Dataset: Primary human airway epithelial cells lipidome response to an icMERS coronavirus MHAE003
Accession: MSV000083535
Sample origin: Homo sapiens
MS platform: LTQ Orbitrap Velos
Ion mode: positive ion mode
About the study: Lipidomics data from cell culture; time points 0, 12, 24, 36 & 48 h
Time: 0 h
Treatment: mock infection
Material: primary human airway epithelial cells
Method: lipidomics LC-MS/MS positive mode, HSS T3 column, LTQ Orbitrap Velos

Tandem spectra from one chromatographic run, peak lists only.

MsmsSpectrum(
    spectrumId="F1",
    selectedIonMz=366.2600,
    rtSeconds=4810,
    ms2=[
    (138.945, 41),
    (163.136, 40),
    (194.176, 36),
    (196.216, 39),
    (239.272, 51),
    (260.284, 40),
    (266.106, 32),
    (278.342, 73),
    (281.213, 83),
    (282.187, 70),
    (283.193, 58),
    (291.805, 41),
    (305.214, 57),
    (308.262, 154),
    (309.303, 229),
    (323.324, 83),
    (334.225, 35),
    (348.324, 1000)
]
)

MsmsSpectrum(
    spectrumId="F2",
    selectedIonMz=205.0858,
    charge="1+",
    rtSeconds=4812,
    ms2=[
    (70.995, 93),
    (99.064, 92),
    (113.075, 32),
    (146.979, 172),
    (149.147, 1000),
    (164.100, 383),
    (177.155, 238),
    (188.231, 171)
]
)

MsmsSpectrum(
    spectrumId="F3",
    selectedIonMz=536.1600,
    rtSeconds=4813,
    ms2=[
    (149.045, 151),
    (167.055, 58),
    (281.051, 212),
    (299.062, 416),
    (302.908, 71),
    (320.919, 171),
    (322.915, 91),
    (344.976, 58),
    (358.844, 91),
    (359.028, 63),
    (415.036, 215),
    (417.857, 445),
    (419.853, 76),
    (433.850, 62),
    (434.860, 85),
    (451.862, 117),
    (476.870, 1000),
    (494.882, 61)
]
)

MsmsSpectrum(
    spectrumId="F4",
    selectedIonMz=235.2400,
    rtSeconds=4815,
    ms2=[
    (118.160, 1000),
    (132.170, 55),
    (136.018, 50),
    (153.175, 35),
    (175.179, 88),
    (177.229, 12),
    (193.140, 124)
]
)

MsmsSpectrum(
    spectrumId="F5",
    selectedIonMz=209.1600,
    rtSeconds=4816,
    ms2=[
    (135.096, 19),
    (136.920, 31),
    (138.037, 32),
    (139.118, 18),
    (140.150, 10),
    (149.166, 669),
    (153.195, 32),
    (164.113, 19),
    (167.175, 385),
    (167.974, 11),
    (181.163, 26),
    (189.806, 52),
    (191.156, 1000),
    (192.104, 150)
]
)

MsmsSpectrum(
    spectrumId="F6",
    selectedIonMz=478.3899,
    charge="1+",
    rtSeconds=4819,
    ms2=[
    (95.086, 36),
    (97.101, 35),
    (102.128, 90),
    (106.917, 26),
    (109.102, 43),
    (111.117, 30),
    (123.117, 35),
    (167.994, 39),
    (263.900, 116),
    (281.910, 52),
    (304.904, 191),
    (322.915, 364),
    (359.843, 106),
    (360.839, 450),
    (418.855, 322),
    (419.853, 1000),
    (438.967, 24),
    (459.676, 22)
]
)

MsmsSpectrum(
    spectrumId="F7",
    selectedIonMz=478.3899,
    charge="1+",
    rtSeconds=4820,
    ms2=[
    (357.410, 279),
    (360.846, 390),
    (363.294, 180),
    (393.430, 395),
    (394.380, 173),
    (415.289, 296),
    (418.258, 765),
    (419.302, 534),
    (420.372, 532),
    (421.445, 400),
    (434.877, 315),
    (436.281, 317),
    (437.284, 193),
    (443.300, 363),
    (450.745, 225),
    (456.267, 239),
    (461.467, 1000),
    (462.404, 186)
]
)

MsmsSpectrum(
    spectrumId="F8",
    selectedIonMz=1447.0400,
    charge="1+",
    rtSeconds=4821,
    ms2=[
    (576.663, 150),
    (843.764, 169),
    (853.782, 815),
    (854.891, 759),
    (871.739, 1000),
    (872.794, 429),
    (899.904, 101),
    (1078.479, 78),
    (1271.121, 84),
    (1318.674, 107),
    (1329.161, 81),
    (1378.470, 89),
    (1386.511, 169),
    (1389.749, 108),
    (1400.914, 138),
    (1403.542, 102),
    (1428.948, 263),
    (1429.916, 276)
]
)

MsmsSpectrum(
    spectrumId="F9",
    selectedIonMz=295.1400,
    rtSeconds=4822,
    ms2=[
    (99.114, 24),
    (109.082, 25),
    (125.044, 22),
    (136.940, 31),
    (140.185, 214),
    (151.169, 36),
    (179.211, 31),
    (180.229, 499),
    (183.187, 62),
    (196.250, 369),
    (234.749, 55),
    (236.282, 72),
    (247.207, 22),
    (253.316, 100),
    (263.216, 38),
    (267.278, 36),
    (277.325, 1000),
    (278.347, 499)
]
)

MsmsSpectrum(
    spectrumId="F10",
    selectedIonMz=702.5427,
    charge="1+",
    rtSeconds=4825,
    ms2=[
    (339.387, 246),
    (364.341, 1000),
    (365.255, 24),
    (390.370, 86),
    (392.400, 41),
    (503.538, 42),
    (561.859, 18),
    (617.346, 22),
    (618.379, 10),
    (642.797, 22),
    (644.760, 16),
    (667.737, 11),
    (684.615, 209),
    (685.665, 93)
]
)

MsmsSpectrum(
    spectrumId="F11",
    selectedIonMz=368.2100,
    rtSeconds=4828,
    ms2=[
    (133.084, 251),
    (159.165, 127),
    (160.180, 130),
    (163.066, 95),
    (222.169, 148),
    (247.163, 152),
    (256.305, 163),
    (281.318, 228),
    (283.311, 131),
    (286.184, 154),
    (308.349, 1000),
    (309.326, 331),
    (310.348, 687),
    (321.976, 172),
    (322.659, 129),
    (327.332, 202),
    (331.095, 97),
    (332.341, 193)
]
)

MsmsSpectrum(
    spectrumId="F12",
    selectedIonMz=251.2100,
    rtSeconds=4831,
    ms2=[
    (123.113, 20),
    (124.958, 12),
    (126.988, 11),
    (139.113, 79),
    (140.032, 31),
    (151.176, 29),
    (154.190, 1000),
    (169.199, 21),
    (175.168, 61),
    (179.232, 239),
    (205.264, 27),
    (223.276, 23),
    (234.297, 236)
]
)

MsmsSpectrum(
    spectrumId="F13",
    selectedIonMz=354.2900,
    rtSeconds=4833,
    ms2=[
    (103.137, 1000),
    (175.168, 709),
    (175.995, 35),
    (252.283, 13),
    (267.286, 11),
    (283.229, 12),
    (293.784, 15),
    (296.367, 54),
    (309.330, 15),
    (312.149, 27),
    (337.397, 488),
    (338.331, 19)
]
)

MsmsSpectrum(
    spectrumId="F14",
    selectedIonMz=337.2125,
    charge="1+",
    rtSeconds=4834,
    ms2=[
    (149.191, 34),
    (151.189, 49),
    (171.079, 30),
    (176.188, 32),
    (179.155, 182),
    (181.193, 30),
    (193.097, 82),
    (222.118, 33),
    (227.253, 34),
    (235.117, 76),
    (249.315, 69),
    (277.340, 357),
    (279.318, 168),
    (291.356, 80),
    (292.205, 24),
    (295.217, 79),
    (309.344, 108),
    (319.386, 1000)
]
)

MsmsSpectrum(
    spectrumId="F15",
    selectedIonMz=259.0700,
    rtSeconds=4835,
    ms2=[
    (123.145, 19),
    (125.149, 28),
    (159.064, 110),
    (161.041, 65),
    (162.199, 1000),
    (162.885, 68),
    (167.206, 59),
    (174.999, 44),
    (186.056, 85),
    (187.230, 61),
    (201.163, 64),
    (203.225, 125),
    (211.270, 103),
    (212.180, 29),
    (225.133, 36),
    (226.942, 40)
]
)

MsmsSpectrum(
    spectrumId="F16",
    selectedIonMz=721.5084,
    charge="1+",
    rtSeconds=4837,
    ms2=[
    (184.201, 394),
    (575.633, 138),
    (580.721, 312),
    (595.580, 290),
    (597.716, 175),
    (606.626, 176),
    (636.420, 324),
    (659.573, 131),
    (661.361, 1000),
    (662.526, 294),
    (663.587, 281),
    (677.747, 169),
    (678.725, 177),
    (679.652, 127),
    (691.646, 159),
    (702.947, 311),
    (703.881, 935),
    (704.987, 403)
]
)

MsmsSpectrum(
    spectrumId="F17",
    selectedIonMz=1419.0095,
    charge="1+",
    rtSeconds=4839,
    ms2=[
    (575.801, 236),
    (741.838, 197),
    (843.791, 466),
    (857.900, 315),
    (871.787, 354),
    (872.794, 228),
    (925.246, 241),
    (1165.080, 273),
    (1254.567, 213),
    (1319.869, 196),
    (1333.309, 1000),
    (1334.406, 484),
    (1346.173, 227),
    (1351.756, 224),
    (1358.745, 379),
    (1366.599, 209),
    (1400.802, 665),
    (1401.848, 474)
]
)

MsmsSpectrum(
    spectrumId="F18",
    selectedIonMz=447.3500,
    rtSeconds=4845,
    ms2=[
    (99.108, 81),
    (141.085, 487),
    (149.083, 50),
    (235.250, 32),
    (287.808, 22),
    (289.162, 1000),
    (307.247, 335),
    (362.194, 51),
    (365.153, 23),
    (384.446, 22),
    (387.352, 161),
    (389.356, 131),
    (403.431, 34),
    (405.332, 41),
    (411.398, 55),
    (429.407, 392),
    (430.359, 131),
    (431.264, 392)
]
)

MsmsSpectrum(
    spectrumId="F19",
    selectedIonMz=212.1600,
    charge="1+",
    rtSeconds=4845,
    ms2=[
    (113.150, 713),
    (121.036, 40),
    (126.921, 92),
    (128.145, 27),
    (128.850, 64),
    (136.169, 74),
    (138.151, 314),
    (150.114, 67),
    (152.151, 1000),
    (167.199, 104),
    (168.217, 76),
    (176.182, 50),
    (179.185, 72),
    (181.172, 42),
    (183.985, 131),
    (193.233, 161)
]
)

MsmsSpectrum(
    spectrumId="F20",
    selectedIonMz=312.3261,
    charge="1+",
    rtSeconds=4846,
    ms2=[
    (125.034, 36),
    (129.025, 25),
    (141.120, 27),
    (166.984, 22),
    (183.175, 25),
    (203.219, 28),
    (209.007, 33),
    (214.246, 36),
    (223.914, 40),
    (226.255, 60),
    (227.257, 476),
    (230.833, 31),
    (268.315, 42),
    (282.742, 45),
    (289.238, 23),
    (294.353, 1000),
    (298.867, 23),
    (307.343, 27)
]
)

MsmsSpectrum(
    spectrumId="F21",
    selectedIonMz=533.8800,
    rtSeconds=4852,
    ms2=[
    (346.398, 67),
    (347.307, 67),
    (391.210, 68),
    (403.431, 83),
    (430.169, 64),
    (448.876, 214),
    (449.539, 123),
    (458.515, 61),
    (472.575, 84),
    (474.278, 224),
    (475.328, 448),
    (476.352, 149),
    (489.838, 109),
    (491.440, 198),
    (492.697, 76),
    (515.722, 1000),
    (516.591, 809),
    (517.599, 399)
]
)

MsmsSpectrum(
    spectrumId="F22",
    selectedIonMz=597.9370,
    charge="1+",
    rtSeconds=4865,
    ms2=[
    (255.303, 114),
    (365.302, 136),
    (397.408, 112),
    (437.468, 143),
    (453.669, 132),
    (480.560, 121),
    (497.079, 159),
    (513.143, 650),
    (526.762, 119),
    (537.471, 595),
    (538.285, 499),
    (539.591, 207),
    (540.509, 193),
    (554.070, 146),
    (561.814, 197),
    (579.696, 954),
    (580.700, 974),
    (581.606, 1000)
]
)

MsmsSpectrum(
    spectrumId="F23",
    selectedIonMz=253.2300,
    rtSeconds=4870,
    ms2=[
    (99.009, 33),
    (114.142, 57),
    (141.180, 591),
    (142.031, 18),
    (163.913, 22),
    (167.927, 17),
    (175.985, 21),
    (178.985, 18),
    (182.074, 769),
    (197.163, 247),
    (211.216, 1000),
    (212.056, 80),
    (237.226, 212)
]
)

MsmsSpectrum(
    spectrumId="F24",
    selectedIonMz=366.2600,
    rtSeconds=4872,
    ms2=[
    (110.082, 64),
    (204.232, 77),
    (221.211, 106),
    (236.122, 69),
    (263.285, 64),
    (281.308, 121),
    (282.253, 57),
    (290.282, 97),
    (294.337, 57),
    (303.326, 120),
    (306.256, 508),
    (308.260, 129),
    (309.214, 424),
    (320.381, 97),
    (321.753, 119),
    (324.381, 214),
    (336.345, 68),
    (349.414, 1000)
]
)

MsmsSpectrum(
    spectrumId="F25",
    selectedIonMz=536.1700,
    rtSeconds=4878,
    ms2=[
    (149.045, 471),
    (167.055, 190),
    (221.084, 102),
    (223.064, 91),
    (281.051, 481),
    (299.062, 895),
    (302.909, 148),
    (320.920, 290),
    (322.915, 160),
    (344.976, 245),
    (358.844, 245),
    (359.028, 145),
    (392.850, 138),
    (415.037, 283),
    (417.857, 1000),
    (434.860, 102),
    (451.862, 130),
    (476.870, 642)
]
)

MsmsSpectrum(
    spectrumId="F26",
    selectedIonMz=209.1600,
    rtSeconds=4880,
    ms2=[
    (113.130, 22),
    (135.149, 27),
    (149.137, 631),
    (150.085, 51),
    (151.174, 127),
    (164.128, 36),
    (167.047, 414),
    (191.154, 1000),
    (192.202, 165)
]
)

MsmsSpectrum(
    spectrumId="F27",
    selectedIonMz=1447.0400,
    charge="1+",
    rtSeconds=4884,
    ms2=[
    (575.829, 98),
    (576.742, 106),
    (791.346, 74),
    (843.782, 89),
    (853.784, 498),
    (854.700, 249),
    (871.887, 1000),
    (872.819, 812),
    (881.754, 81),
    (900.802, 167),
    (941.240, 81),
    (1159.788, 113),
    (1194.287, 79),
    (1372.779, 106),
    (1387.808, 97),
    (1427.900, 200),
    (1428.840, 137),
    (1429.677, 131)
]
)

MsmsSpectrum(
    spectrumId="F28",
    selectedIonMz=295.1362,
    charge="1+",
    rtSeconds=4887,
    ms2=[
    (138.182, 259),
    (139.162, 121),
    (165.074, 95),
    (179.210, 198),
    (180.223, 1000),
    (211.161, 167),
    (218.928, 96)
]
)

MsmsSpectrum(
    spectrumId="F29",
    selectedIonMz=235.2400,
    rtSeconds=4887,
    ms2=[
    (64.064, 13),
    (132.851, 20),
    (137.141, 120),
    (139.067, 74),
    (147.999, 21),
    (149.017, 16),
    (153.151, 492),
    (166.188, 30),
    (177.195, 207),
    (191.199, 86),
    (193.189, 843),
    (193.972, 99),
    (217.272, 1000),
    (227.153, 33)
]
)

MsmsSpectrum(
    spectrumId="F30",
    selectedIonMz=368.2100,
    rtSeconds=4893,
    ms2=[
    (132.165, 1000),
    (241.170, 16),
    (242.289, 13),
    (256.300, 12),
    (270.820, 15),
    (283.262, 16),
    (284.256, 13),
    (296.122, 15),
    (305.275, 14),
    (308.252, 93),
    (309.083, 30),
    (310.302, 50),
    (323.145, 37),
    (325.399, 13),
    (326.342, 20),
    (327.333, 13),
    (350.430, 224),
    (351.347, 121)
]
)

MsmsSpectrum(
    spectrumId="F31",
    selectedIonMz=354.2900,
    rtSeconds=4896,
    ms2=[
    (103.120, 1000),
    (173.996, 19),
    (175.203, 619),
    (267.234, 11),
    (269.190, 18),
    (279.311, 10),
    (294.363, 27),
    (295.295, 10),
    (296.294, 25),
    (318.295, 10),
    (337.395, 390),
    (338.038, 18)
]
)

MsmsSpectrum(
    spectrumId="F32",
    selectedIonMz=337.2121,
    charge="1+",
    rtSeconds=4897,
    ms2=[
    (123.114, 43),
    (169.177, 46),
    (179.106, 114),
    (180.179, 42),
    (183.173, 47),
    (195.243, 50),
    (217.272, 45),
    (249.247, 110),
    (253.225, 101),
    (263.316, 85),
    (265.320, 143),
    (277.257, 413),
    (277.933, 42),
    (279.225, 294),
    (295.312, 112),
    (309.307, 92),
    (319.325, 1000),
    (320.198, 202)
]
)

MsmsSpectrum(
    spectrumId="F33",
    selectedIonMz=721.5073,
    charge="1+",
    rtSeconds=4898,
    ms2=[
    (184.209, 329),
    (580.759, 94),
    (595.556, 257),
    (597.738, 318),
    (601.758, 78),
    (606.804, 90),
    (634.783, 87),
    (635.956, 85),
    (637.089, 90),
    (661.066, 217),
    (661.868, 244),
    (663.146, 133),
    (663.860, 119),
    (677.513, 210),
    (679.607, 167),
    (691.619, 92),
    (703.640, 1000),
    (704.950, 309)
]
)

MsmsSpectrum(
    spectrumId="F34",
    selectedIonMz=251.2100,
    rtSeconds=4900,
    ms2=[
    (124.109, 127),
    (135.176, 38),
    (139.166, 190),
    (153.197, 93),
    (154.191, 1000),
    (155.028, 53),
    (163.180, 18),
    (164.189, 14),
    (165.209, 16),
    (166.193, 21),
    (177.210, 19),
    (193.224, 90),
    (195.226, 71),
    (207.257, 25),
    (210.228, 14),
    (216.195, 14),
    (233.271, 521),
    (234.287, 298)
]
)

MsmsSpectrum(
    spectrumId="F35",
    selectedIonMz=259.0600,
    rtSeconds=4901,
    ms2=[
    (72.996, 21),
    (90.119, 39),
    (122.927, 50),
    (155.147, 31),
    (157.190, 27),
    (157.849, 43),
    (162.150, 1000),
    (163.042, 149),
    (171.868, 25),
    (201.235, 95),
    (204.029, 31),
    (217.075, 418),
    (222.966, 74),
    (227.264, 58),
    (229.161, 461),
    (229.782, 35),
    (232.068, 21),
    (241.301, 984)
]
)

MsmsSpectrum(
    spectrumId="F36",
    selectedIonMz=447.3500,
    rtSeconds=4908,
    ms2=[
    (141.171, 583),
    (149.167, 46),
    (235.276, 54),
    (289.136, 1000),
    (307.307, 235),
    (341.419, 39),
    (345.277, 33),
    (362.374, 70),
    (387.241, 273),
    (388.290, 88),
    (389.414, 138),
    (403.307, 79),
    (404.356, 32),
    (405.449, 53),
    (411.812, 52),
    (429.516, 500),
    (430.504, 116),
    (431.228, 391)
]
)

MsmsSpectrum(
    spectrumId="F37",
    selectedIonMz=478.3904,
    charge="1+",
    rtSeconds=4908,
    ms2=[
    (95.086, 27),
    (97.101, 32),
    (102.128, 53),
    (109.101, 40),
    (123.116, 25),
    (167.993, 35),
    (263.901, 425),
    (264.908, 34),
    (281.911, 251),
    (304.903, 158),
    (322.914, 335),
    (335.826, 20),
    (359.842, 281),
    (360.839, 1000),
    (377.853, 40),
    (378.848, 46),
    (418.855, 334),
    (419.852, 758)
]
)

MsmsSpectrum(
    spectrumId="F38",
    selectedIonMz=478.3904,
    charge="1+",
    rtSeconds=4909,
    ms2=[
    (324.037, 78),
    (348.394, 58),
    (349.653, 49),
    (374.990, 50),
    (377.432, 53),
    (391.483, 61),
    (393.322, 242),
    (394.035, 150),
    (405.449, 63),
    (415.342, 49),
    (418.412, 304),
    (419.417, 202),
    (433.701, 96),
    (435.494, 112),
    (443.413, 166),
    (450.756, 64),
    (459.700, 245),
    (460.530, 1000)
]
)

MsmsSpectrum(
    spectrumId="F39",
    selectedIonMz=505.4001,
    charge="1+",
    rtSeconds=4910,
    ms2=[
    (345.852, 63),
    (361.279, 58),
    (378.339, 60),
    (387.336, 109),
    (388.424, 53),
    (403.280, 69),
    (417.270, 99),
    (418.310, 40),
    (421.312, 170),
    (446.450, 64),
    (447.537, 197),
    (448.463, 74),
    (461.561, 170),
    (463.410, 131),
    (469.552, 46),
    (486.704, 66),
    (487.694, 1000),
    (496.999, 316)
]
)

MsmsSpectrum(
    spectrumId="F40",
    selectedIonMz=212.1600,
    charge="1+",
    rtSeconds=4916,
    ms2=[
    (83.116, 12),
    (97.113, 52),
    (111.856, 75),
    (116.072, 40),
    (125.095, 22),
    (141.151, 134),
    (142.179, 12),
    (155.133, 1000),
    (167.020, 23),
    (169.177, 85),
    (171.075, 23)
]
)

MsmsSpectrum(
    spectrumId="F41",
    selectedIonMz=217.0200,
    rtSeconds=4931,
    ms2=[
    (89.865, 17),
    (117.132, 23),
    (121.098, 72),
    (133.127, 70),
    (137.169, 33),
    (139.029, 39),
    (143.190, 117),
    (147.186, 110),
    (155.199, 189),
    (157.193, 1000),
    (158.853, 135),
    (160.093, 17),
    (161.191, 119),
    (176.184, 407),
    (182.163, 30),
    (189.235, 143),
    (199.234, 737),
    (200.251, 314)
]
)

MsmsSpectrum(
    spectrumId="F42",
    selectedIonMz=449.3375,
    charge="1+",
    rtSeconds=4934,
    ms2=[
    (95.086, 600),
    (109.101, 1000),
    (110.991, 422),
    (123.117, 560),
    (135.116, 519),
    (160.063, 427),
    (179.028, 643),
    (195.032, 534),
    (332.997, 436),
    (423.790, 418)
]
)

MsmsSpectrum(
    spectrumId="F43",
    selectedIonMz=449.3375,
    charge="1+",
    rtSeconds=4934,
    ms2=[
    (179.065, 51),
    (248.208, 54),
    (289.234, 58),
    (291.358, 56),
    (335.408, 55),
    (377.242, 65),
    (389.394, 272),
    (390.374, 45),
    (391.401, 237),
    (393.413, 131),
    (403.475, 66),
    (405.442, 50),
    (407.401, 63),
    (417.705, 42),
    (431.520, 1000),
    (432.514, 232),
    (433.325, 93),
    (440.418, 86)
]
)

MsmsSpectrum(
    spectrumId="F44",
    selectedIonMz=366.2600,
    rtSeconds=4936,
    ms2=[
    (149.162, 65),
    (154.117, 213),
    (207.257, 45),
    (225.243, 49),
    (264.308, 90),
    (279.350, 85),
    (281.113, 89),
    (284.355, 55),
    (305.150, 48),
    (307.302, 56),
    (308.290, 142),
    (320.198, 97),
    (321.359, 174),
    (331.374, 44),
    (336.706, 57),
    (348.379, 1000),
    (349.368, 392),
    (356.988, 56)
]
)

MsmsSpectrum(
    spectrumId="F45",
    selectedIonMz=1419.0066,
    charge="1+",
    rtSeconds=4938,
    ms2=[
    (576.716, 379),
    (592.448, 207),
    (826.802, 356),
    (843.742, 262),
    (844.743, 424),
    (859.019, 210),
    (871.715, 430),
    (909.643, 202),
    (1236.651, 203),
    (1318.775, 201),
    (1320.659, 203),
    (1334.478, 364),
    (1356.612, 299),
    (1358.941, 262),
    (1360.289, 224),
    (1375.697, 255),
    (1400.939, 1000),
    (1401.822, 429)
]
)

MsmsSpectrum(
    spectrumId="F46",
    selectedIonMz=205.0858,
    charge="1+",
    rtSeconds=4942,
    ms2=[
    (105.136, 32),
    (120.909, 86),
    (123.131, 43),
    (134.083, 44),
    (135.005, 76),
    (147.039, 203),
    (149.009, 774),
    (149.922, 42),
    (159.955, 12),
    (161.100, 193),
    (163.055, 1000),
    (163.909, 252),
    (187.189, 220),
    (188.123, 202),
    (190.167, 24),
    (193.171, 40)
]
)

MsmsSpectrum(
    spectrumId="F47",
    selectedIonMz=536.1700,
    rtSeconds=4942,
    ms2=[
    (149.045, 395),
    (167.055, 146),
    (221.084, 93),
    (223.063, 95),
    (239.095, 58),
    (281.051, 558),
    (299.062, 1000),
    (320.920, 70),
    (341.018, 64),
    (344.976, 121),
    (358.844, 49),
    (359.028, 149),
    (415.036, 533),
    (417.857, 247),
    (434.858, 48),
    (451.862, 70),
    (476.870, 564),
    (503.106, 83)
]
)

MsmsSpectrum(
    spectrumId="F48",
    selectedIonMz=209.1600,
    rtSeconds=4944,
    ms2=[
    (96.978, 12),
    (109.062, 21),
    (133.110, 12),
    (137.137, 24),
    (149.099, 479),
    (152.170, 206),
    (163.167, 71),
    (167.077, 432),
    (168.149, 13),
    (174.002, 13),
    (181.224, 37),
    (191.147, 1000),
    (192.217, 72)
]
)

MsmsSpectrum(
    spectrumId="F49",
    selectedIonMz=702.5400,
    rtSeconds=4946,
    ms2=[
    (339.419, 191),
    (364.387, 1000),
    (365.438, 21),
    (390.367, 70),
    (392.468, 19),
    (503.407, 46),
    (600.638, 11),
    (617.043, 13),
    (641.651, 17),
    (642.609, 24),
    (643.595, 22),
    (644.650, 36),
    (645.838, 11),
    (666.993, 13),
    (683.978, 20),
    (684.754, 171),
    (685.803, 99)
]
)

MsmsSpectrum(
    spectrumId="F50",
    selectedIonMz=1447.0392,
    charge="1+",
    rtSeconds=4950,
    ms2=[
    (575.652, 188),
    (576.708, 256),
    (844.735, 75),
    (851.672, 83),
    (853.590, 730),
    (854.726, 804),
    (871.660, 962),
    (872.761, 1000),
    (900.868, 116),
    (980.250, 75),
    (1073.644, 78),
    (1078.257, 97),
    (1121.040, 79),
    (1277.499, 82),
    (1361.773, 84),
    (1411.052, 145),
    (1429.203, 256),
    (1429.993, 94)
]
)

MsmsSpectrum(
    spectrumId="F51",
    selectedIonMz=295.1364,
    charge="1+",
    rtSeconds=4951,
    ms2=[
    (136.179, 23),
    (155.046, 32),
    (160.932, 30),
    (163.124, 60),
    (179.195, 20),
    (181.230, 254),
    (196.245, 390),
    (197.238, 57),
    (209.259, 41),
    (211.218, 19),
    (223.272, 61),
    (236.262, 38),
    (238.293, 1000),
    (239.194, 116),
    (249.296, 52),
    (259.320, 76),
    (266.313, 22),
    (277.281, 745)
]
)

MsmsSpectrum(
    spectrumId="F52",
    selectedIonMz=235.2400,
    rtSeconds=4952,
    ms2=[
    (131.177, 78),
    (132.170, 283),
    (137.161, 35),
    (138.146, 898),
    (138.911, 135),
    (150.064, 41),
    (154.132, 31),
    (167.139, 36),
    (171.070, 55),
    (175.035, 505),
    (179.172, 130),
    (189.244, 26),
    (193.060, 867),
    (199.229, 91),
    (205.250, 20),
    (217.236, 1000),
    (218.223, 177),
    (219.175, 38)
]
)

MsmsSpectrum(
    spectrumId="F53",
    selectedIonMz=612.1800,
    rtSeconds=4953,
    ms2=[
    (149.045, 141),
    (221.084, 204),
    (223.081, 76),
    (239.094, 119),
    (241.091, 61),
    (281.051, 67),
    (283.048, 66),
    (285.010, 114),
    (287.007, 87),
    (299.061, 153),
    (300.062, 71),
    (301.059, 122),
    (355.070, 585),
    (356.070, 396),
    (357.067, 1000),
    (402.982, 84),
    (417.035, 118),
    (420.992, 77)
]
)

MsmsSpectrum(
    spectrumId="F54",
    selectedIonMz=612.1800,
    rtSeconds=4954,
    ms2=[
    (221.239, 52),
    (267.131, 30),
    (281.235, 49),
    (283.174, 41),
    (355.172, 694),
    (356.242, 415),
    (357.195, 1000),
    (357.902, 39),
    (371.364, 48),
    (373.321, 69),
    (527.241, 60),
    (551.611, 37),
    (552.427, 33),
    (554.403, 53),
    (579.355, 147),
    (593.921, 135),
    (594.758, 49),
    (595.509, 171)
]
)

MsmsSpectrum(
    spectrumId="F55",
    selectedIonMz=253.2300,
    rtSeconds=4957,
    ms2=[
    (112.963, 96),
    (114.980, 19),
    (121.146, 31),
    (147.095, 71),
    (151.142, 91),
    (153.162, 1000),
    (166.183, 66),
    (179.099, 206),
    (193.248, 112),
    (196.876, 471),
    (208.198, 21),
    (211.146, 660),
    (220.978, 28),
    (225.140, 70),
    (234.244, 37)
]
)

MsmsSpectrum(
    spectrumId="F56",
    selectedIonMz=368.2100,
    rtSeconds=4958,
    ms2=[
    (132.170, 1000),
    (133.055, 21),
    (199.120, 11),
    (200.235, 29),
    (224.285, 18),
    (251.317, 13),
    (270.204, 14),
    (283.346, 25),
    (284.234, 13),
    (285.201, 11),
    (308.306, 51),
    (309.342, 29),
    (310.102, 34),
    (324.333, 12),
    (340.421, 71)
]
)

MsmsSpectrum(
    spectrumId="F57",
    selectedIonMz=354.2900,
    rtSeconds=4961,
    ms2=[
    (103.101, 1000),
    (119.161, 10),
    (175.112, 698),
    (175.912, 20),
    (192.227, 10),
    (267.116, 21),
    (292.268, 11),
    (294.273, 37),
    (295.200, 14),
    (296.312, 41),
    (308.384, 14),
    (309.326, 11),
    (312.337, 19),
    (326.400, 10),
    (335.692, 33),
    (337.351, 415),
    (338.109, 11)
]
)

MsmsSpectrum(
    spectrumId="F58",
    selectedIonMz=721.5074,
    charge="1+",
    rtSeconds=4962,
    ms2=[
    (184.214, 613),
    (580.733, 178),
    (595.656, 681),
    (597.763, 472),
    (609.849, 123),
    (623.832, 172),
    (635.817, 154),
    (636.633, 298),
    (637.324, 228),
    (661.879, 391),
    (662.746, 141),
    (663.713, 305),
    (677.761, 164),
    (678.720, 196),
    (685.966, 185),
    (703.149, 795),
    (703.921, 1000),
    (704.952, 430)
]
)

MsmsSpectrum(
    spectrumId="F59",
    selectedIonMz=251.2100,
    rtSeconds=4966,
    ms2=[
    (107.129, 44),
    (109.144, 42),
    (113.085, 91),
    (120.154, 51),
    (126.128, 65),
    (152.002, 346),
    (153.191, 758),
    (165.116, 57),
    (167.216, 46),
    (175.141, 231),
    (187.212, 56),
    (190.239, 45),
    (191.204, 1000),
    (205.239, 142),
    (207.248, 189),
    (208.180, 173)
]
)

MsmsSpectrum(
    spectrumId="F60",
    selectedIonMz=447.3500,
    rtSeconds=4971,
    ms2=[
    (149.023, 1000),
    (167.033, 82),
    (168.990, 93),
    (230.287, 72),
    (235.141, 149),
    (270.307, 69),
    (297.299, 68),
    (317.764, 63),
    (361.025, 155)
]
)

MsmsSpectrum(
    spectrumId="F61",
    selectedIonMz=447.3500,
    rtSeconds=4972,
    ms2=[
    (85.116, 153),
    (141.164, 527),
    (141.929, 23),
    (149.143, 39),
    (289.228, 1000),
    (307.324, 266),
    (361.262, 33),
    (362.300, 70),
    (387.295, 108),
    (388.287, 27),
    (389.354, 55),
    (390.393, 24),
    (403.206, 29),
    (406.439, 23),
    (417.246, 24),
    (429.512, 366),
    (430.386, 124),
    (431.297, 404)
]
)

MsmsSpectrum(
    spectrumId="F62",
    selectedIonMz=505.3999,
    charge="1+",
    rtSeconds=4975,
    ms2=[
    (282.246, 56),
    (283.236, 104),
    (387.440, 52),
    (405.040, 49),
    (417.421, 55),
    (419.423, 64),
    (420.341, 178),
    (421.097, 155),
    (431.425, 138),
    (445.527, 207),
    (447.399, 220),
    (448.501, 148),
    (459.499, 118),
    (462.797, 62),
    (469.387, 84),
    (487.545, 1000),
    (488.538, 237),
    (497.089, 270)
]
)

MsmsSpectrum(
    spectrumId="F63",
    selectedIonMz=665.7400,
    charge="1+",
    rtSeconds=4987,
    ms2=[
    (338.378, 38),
    (352.393, 791),
    (353.397, 227),
    (356.388, 89),
    (357.391, 25),
    (646.722, 234),
    (647.726, 153),
    (665.736, 1000)
]
)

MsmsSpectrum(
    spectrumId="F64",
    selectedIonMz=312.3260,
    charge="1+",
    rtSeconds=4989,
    ms2=[
    (98.989, 78),
    (143.083, 73),
    (183.098, 105),
    (198.194, 59),
    (206.232, 95),
    (209.251, 71),
    (210.256, 146),
    (227.169, 519),
    (235.181, 46),
    (253.269, 121),
    (256.247, 56),
    (259.291, 126),
    (266.762, 70),
    (280.127, 74),
    (283.693, 45),
    (293.025, 45),
    (294.235, 1000),
    (295.309, 313)
]
)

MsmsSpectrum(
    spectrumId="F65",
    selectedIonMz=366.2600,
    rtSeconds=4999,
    ms2=[
    (123.117, 270),
    (154.120, 1000),
    (172.077, 221),
    (175.085, 225),
    (209.119, 206),
    (209.143, 232),
    (229.160, 213),
    (254.251, 241),
    (266.983, 347),
    (348.179, 211),
    (348.221, 408),
    (348.288, 310)
]
)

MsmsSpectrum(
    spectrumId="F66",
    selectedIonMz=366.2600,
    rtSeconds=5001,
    ms2=[
    (184.165, 43),
    (254.198, 90),
    (277.990, 84),
    (279.267, 59),
    (281.299, 59),
    (282.071, 58),
    (296.332, 112),
    (303.349, 39),
    (306.377, 251),
    (308.344, 184),
    (309.170, 109),
    (322.222, 97),
    (324.285, 71),
    (330.408, 81),
    (347.429, 61),
    (348.415, 1000),
    (349.433, 355),
    (350.340, 68)
]
)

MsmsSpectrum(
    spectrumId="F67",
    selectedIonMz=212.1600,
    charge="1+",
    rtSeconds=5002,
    ms2=[
    (97.124, 31),
    (113.135, 142),
    (124.054, 118),
    (126.157, 402),
    (141.186, 57),
    (153.199, 485),
    (154.151, 1000),
    (155.120, 864),
    (155.963, 85),
    (167.012, 29),
    (168.006, 114),
    (171.076, 28),
    (176.145, 56),
    (190.075, 12),
    (195.907, 11)
]
)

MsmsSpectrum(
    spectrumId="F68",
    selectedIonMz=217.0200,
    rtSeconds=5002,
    ms2=[
    (111.044, 19),
    (114.091, 9),
    (125.060, 13),
    (143.070, 9),
    (155.070, 68),
    (156.102, 9),
    (157.096, 13),
    (157.935, 33),
    (158.012, 27),
    (158.948, 52),
    (161.059, 17),
    (173.081, 43),
    (174.148, 12),
    (175.985, 17),
    (189.090, 13),
    (198.186, 9),
    (199.098, 13),
    (217.018, 1000)
]
)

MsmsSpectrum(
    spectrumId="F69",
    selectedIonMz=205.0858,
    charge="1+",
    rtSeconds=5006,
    ms2=[
    (131.129, 48),
    (136.040, 133),
    (148.193, 98),
    (149.112, 531),
    (158.911, 239),
    (164.126, 330),
    (172.952, 43),
    (187.198, 1000),
    (187.996, 311),
    (188.988, 81)
]
)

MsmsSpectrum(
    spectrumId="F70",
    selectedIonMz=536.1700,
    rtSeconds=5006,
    ms2=[
    (149.045, 254),
    (167.055, 91),
    (221.084, 62),
    (223.063, 59),
    (281.051, 321),
    (299.062, 654),
    (302.909, 83),
    (320.919, 152),
    (322.915, 82),
    (344.976, 84),
    (358.844, 82),
    (359.029, 89),
    (415.037, 356),
    (417.857, 446),
    (419.853, 61),
    (434.860, 94),
    (451.862, 116),
    (476.870, 1000)
]
)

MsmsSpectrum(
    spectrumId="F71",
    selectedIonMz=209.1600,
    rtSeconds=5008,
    ms2=[
    (125.149, 10),
    (135.164, 19),
    (138.967, 10),
    (149.102, 528),
    (150.004, 24),
    (163.172, 19),
    (164.105, 19),
    (167.167, 206),
    (177.195, 10),
    (191.153, 1000),
    (192.044, 117)
]
)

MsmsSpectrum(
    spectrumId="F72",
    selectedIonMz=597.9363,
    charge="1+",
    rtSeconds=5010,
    ms2=[
    (342.318, 106),
    (478.673, 81),
    (479.509, 85),
    (485.075, 113),
    (494.453, 85),
    (513.368, 389),
    (537.786, 394),
    (538.459, 216),
    (539.506, 236),
    (540.475, 245),
    (544.817, 91),
    (553.470, 88),
    (563.745, 126),
    (567.931, 130),
    (570.679, 98),
    (579.647, 783),
    (580.714, 1000),
    (581.586, 544)
]
)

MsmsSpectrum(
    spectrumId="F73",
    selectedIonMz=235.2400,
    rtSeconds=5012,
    ms2=[
    (110.121, 20),
    (111.145, 84),
    (119.116, 49),
    (121.089, 72),
    (124.148, 39),
    (125.147, 26),
    (136.166, 149),
    (140.032, 29),
    (157.093, 35),
    (165.919, 24),
    (167.141, 30),
    (175.224, 854),
    (176.159, 111),
    (177.223, 192),
    (193.122, 1000),
    (194.215, 20),
    (198.825, 28),
    (207.257, 82)
]
)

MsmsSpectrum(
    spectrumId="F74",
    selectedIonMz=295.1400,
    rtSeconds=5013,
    ms2=[
    (124.168, 27),
    (141.180, 23),
    (143.159, 33),
    (193.199, 31),
    (194.231, 31),
    (196.226, 1000),
    (207.229, 61),
    (210.235, 120),
    (224.166, 32),
    (226.222, 34),
    (233.990, 29),
    (239.198, 127),
    (253.222, 203),
    (279.111, 42)
]
)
